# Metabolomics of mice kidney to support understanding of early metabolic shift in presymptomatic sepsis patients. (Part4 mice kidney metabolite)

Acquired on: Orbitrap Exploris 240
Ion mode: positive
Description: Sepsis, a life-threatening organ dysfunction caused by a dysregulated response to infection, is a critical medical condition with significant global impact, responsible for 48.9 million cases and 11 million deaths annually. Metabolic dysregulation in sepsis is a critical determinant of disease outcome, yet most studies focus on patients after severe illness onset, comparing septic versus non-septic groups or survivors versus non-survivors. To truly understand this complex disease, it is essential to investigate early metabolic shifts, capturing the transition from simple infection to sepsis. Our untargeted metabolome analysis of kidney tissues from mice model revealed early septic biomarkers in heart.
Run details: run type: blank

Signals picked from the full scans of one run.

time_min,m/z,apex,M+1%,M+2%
8.67,369.261,8.9e4,-,-
8.68,332.280,5.5e5,-,-
8.68,279.232,4.8e5,-,-
8.68,315.253,4.4e5,-,-
8.68,251.047,1.7e5,-,-
8.68,236.072,1.0e5,-,-
8.68,372.893,9.2e4,-,-
8.69,337.235,5.2e5,-,-
8.69,297.243,5.1e5,-,-
8.69,382.296,4.8e5,-,-
8.69,267.925,1.7e5,-,-
8.69,404.277,1.4e5,-,-
8.69,565.354,7.8e4,-,-
8.69,440.869,6.9e4,-,-
8.70,181.159,1.8e5,-,-
8.70,183.078,1.2e5,-,-
8.70,290.926,6.5e4,-,-
8.70,237.221,6.1e4,-,-
8.72,288.922,1.3e5,-,-
8.73,221.190,1.4e5,-,-
8.73,330.300,1.3e5,-,-
8.73,139.075,6.5e4,-,-
8.73,282.204,6.2e4,-,-
8.73,265.216,6.0e4,-,-
8.74,186.185,2.6e5,-,-
8.74,288.253,1.9e5,-,-
8.74,368.425,1.0e5,-,-
8.74,109.065,6.8e4,-,-
8.74,125.032,6.8e4,-,-
8.75,219.174,4.8e5,17,-
8.75,343.154,1.5e5,-,-
8.75,565.567,9.0e4,-,-
8.76,212.201,5.6e5,-,-
8.76,279.204,3.7e5,-,-
8.76,177.127,3.4e5,-,-
8.76,98.984,3.4e5,-,-
8.76,163.075,3.2e5,-,-
8.76,211.109,2.9e5,-,-
8.76,193.122,2.0e5,-,-
8.76,155.047,1.5e5,-,-
